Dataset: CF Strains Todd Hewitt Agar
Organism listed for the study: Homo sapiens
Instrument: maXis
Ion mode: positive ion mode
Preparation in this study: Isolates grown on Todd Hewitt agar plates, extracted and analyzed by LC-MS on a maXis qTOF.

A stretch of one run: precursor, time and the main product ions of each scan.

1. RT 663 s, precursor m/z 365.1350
107.0993 -> 100
149.1317 -> 42
163.0566 -> 64
165.0094 -> 82
183.1870 -> 71
184.8880 -> 69
192.9943 -> 64
259.1660 -> 34
279.0554 -> 62
324.9198 -> 58
349.3196 -> 96
350.1673 -> 51
363.1566 -> 56

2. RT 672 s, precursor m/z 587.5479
90.9795 -> 13
107.9734 -> 12
132.9821 -> 12
134.0180 -> 12
134.9956 -> 12
148.0365 -> 12
161.0222 -> 11
174.0157 -> 12
175.0372 -> 10
215.0665 -> 10
262.9434 -> 10
302.1285 -> 13
312.8332 -> 11
326.8974 -> 11
403.2526 -> 11
459.3138 -> 11
506.0021 -> 10
587.5470 -> 100

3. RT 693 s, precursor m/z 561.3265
153.8318 -> 14
158.9604 -> 14
162.0511 -> 16
176.0646 -> 28
252.9634 -> 12
258.1114 -> 19
301.0137 -> 16
366.0305 -> 13
413.2744 -> 14
515.3259 -> 14
515.3402 -> 16
516.3158 -> 16
557.9730 -> 20
559.3770 -> 56
559.4558 -> 17
559.5149 -> 100
559.5707 -> 13
561.3258 -> 79

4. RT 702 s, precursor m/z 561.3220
90.9776 -> 21
107.0809 -> 16
107.9660 -> 20
120.9895 -> 17
149.0153 -> 16
161.0196 -> 15
175.0301 -> 16
205.1177 -> 17
218.9231 -> 15
282.3161 -> 16
310.3066 -> 17
353.2282 -> 16
389.2605 -> 15
457.2727 -> 16
515.3281 -> 18
559.3764 -> 82
559.5157 -> 98
561.3252 -> 100

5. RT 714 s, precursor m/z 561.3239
91.9783 -> 12
162.9958 -> 11
176.0668 -> 22
215.0754 -> 11
226.9543 -> 18
243.1142 -> 10
294.0426 -> 11
296.6973 -> 11
309.9358 -> 11
357.1435 -> 12
457.2807 -> 12
469.3479 -> 10
515.3959 -> 11
517.3339 -> 12
559.3856 -> 55
559.5144 -> 100
559.6082 -> 12
561.3212 -> 64

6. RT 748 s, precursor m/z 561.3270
90.9782 -> 34
135.0003 -> 14
158.9687 -> 16
162.0488 -> 15
168.9423 -> 14
217.9155 -> 13
218.9185 -> 15
226.9519 -> 12
244.2966 -> 18
287.9928 -> 13
361.0122 -> 14
515.3174 -> 19
516.3216 -> 18
559.0629 -> 16
559.3796 -> 100
559.4712 -> 27
559.5195 -> 80
561.3249 -> 73

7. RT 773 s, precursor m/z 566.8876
90.9789 -> 13
134.0156 -> 12
158.9638 -> 33
176.0631 -> 19
184.9019 -> 13
216.9186 -> 12
226.9505 -> 100
282.2743 -> 11
282.3293 -> 13
294.2332 -> 11
299.2981 -> 12
310.3129 -> 24
311.3088 -> 11
379.2611 -> 13
500.9301 -> 12
563.3901 -> 13
564.3731 -> 10
564.6033 -> 16

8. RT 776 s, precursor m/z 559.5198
132.9867 -> 28
135.0036 -> 26
158.9653 -> 74
162.0525 -> 60
176.0592 -> 33
216.9206 -> 56
226.9484 -> 45
227.9591 -> 28
240.9831 -> 26
285.0247 -> 27
397.3938 -> 30
409.2145 -> 28
469.0462 -> 27
493.2407 -> 30
515.0301 -> 29
530.3642 -> 25
557.4749 -> 39
559.5187 -> 100

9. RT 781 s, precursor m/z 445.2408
123.0384 -> 10
174.9585 -> 10
176.0611 -> 27
183.0678 -> 12
184.9823 -> 12
222.9122 -> 10
228.9569 -> 10
241.0451 -> 10
248.2493 -> 15
260.0697 -> 11
302.9656 -> 11
353.2248 -> 10
399.2307 -> 31
400.2453 -> 11
400.2924 -> 10
415.9055 -> 13
442.2148 -> 10
445.2410 -> 100

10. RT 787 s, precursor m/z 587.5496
90.9776 -> 14
158.9641 -> 14
177.0578 -> 16
200.9494 -> 15
216.9252 -> 17
218.9190 -> 14
224.9349 -> 12
226.9535 -> 13
231.1367 -> 17
244.0450 -> 12
256.9086 -> 13
291.2133 -> 15
309.3272 -> 11
311.0462 -> 15
339.9575 -> 12
420.8864 -> 12
460.3202 -> 13
587.5504 -> 100

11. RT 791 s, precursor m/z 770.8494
77.1083 -> 8
158.9645 -> 22
162.0505 -> 9
199.9716 -> 10
226.9497 -> 100
243.2878 -> 8
294.9380 -> 20
308.9566 -> 11
312.0482 -> 10
362.8502 -> 9
362.9291 -> 60
430.9133 -> 18
438.9016 -> 10
519.0579 -> 9
703.6180 -> 10
708.8375 -> 9
719.8729 -> 9
767.4846 -> 11

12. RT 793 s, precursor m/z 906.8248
90.9738 -> 10
158.9623 -> 10
222.8289 -> 11
226.9508 -> 56
236.8902 -> 11
242.2881 -> 13
343.2458 -> 10
362.3769 -> 13
362.9276 -> 46
430.9123 -> 100
431.9166 -> 10
439.2056 -> 10
498.8990 -> 37
566.8902 -> 29
634.8777 -> 11
644.6723 -> 10
743.4726 -> 11
770.8546 -> 11

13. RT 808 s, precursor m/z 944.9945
185.1065 -> 42
352.9443 -> 48
440.3852 -> 41
469.8732 -> 44
508.7693 -> 38
522.8099 -> 51
552.7864 -> 46
563.2017 -> 49
667.6727 -> 38
719.6859 -> 38
744.9907 -> 43
745.8754 -> 38
770.6942 -> 39
791.5787 -> 39
797.5016 -> 54
804.5964 -> 44
922.0056 -> 56
944.9986 -> 100

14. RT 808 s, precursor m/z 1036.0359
114.0702 -> 11
115.0357 -> 33
125.0374 -> 11
364.8255 -> 9
526.5027 -> 14
527.0001 -> 13
628.7212 -> 13
668.5463 -> 12
788.6563 -> 9
904.6020 -> 13
939.8865 -> 10
940.7155 -> 10
943.9879 -> 100
944.1308 -> 15
945.0065 -> 15
945.0214 -> 11
946.0520 -> 8
996.5908 -> 9

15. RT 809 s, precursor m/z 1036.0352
55.8994 -> 9
115.0355 -> 31
115.0595 -> 9
260.9561 -> 11
288.9648 -> 11
332.9416 -> 10
381.7235 -> 14
482.8893 -> 11
526.5056 -> 18
766.6264 -> 11
785.7277 -> 16
818.6807 -> 12
818.9879 -> 20
827.2692 -> 14
916.2620 -> 14
943.9066 -> 14
943.9935 -> 100
944.9995 -> 18

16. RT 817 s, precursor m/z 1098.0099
177.0081 -> 100
194.9711 -> 18
195.0186 -> 23
220.9336 -> 17
248.9321 -> 17
526.5208 -> 26
609.5442 -> 19
625.4850 -> 29
656.0325 -> 17
695.4991 -> 18
751.4938 -> 20
787.6457 -> 20
825.9489 -> 27
870.3087 -> 18
870.4084 -> 21
882.0241 -> 17
1005.9629 -> 18
1050.9042 -> 17

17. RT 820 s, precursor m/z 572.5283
130.9999 -> 29
149.0128 -> 22
187.9997 -> 13
223.0586 -> 14
334.9359 -> 13
344.9233 -> 12
385.0086 -> 14
402.4185 -> 13
403.1765 -> 17
419.4435 -> 12
425.9296 -> 14
441.9382 -> 12
472.8855 -> 14
498.4937 -> 20
526.5003 -> 100
526.9359 -> 12
527.0051 -> 15
530.5220 -> 15
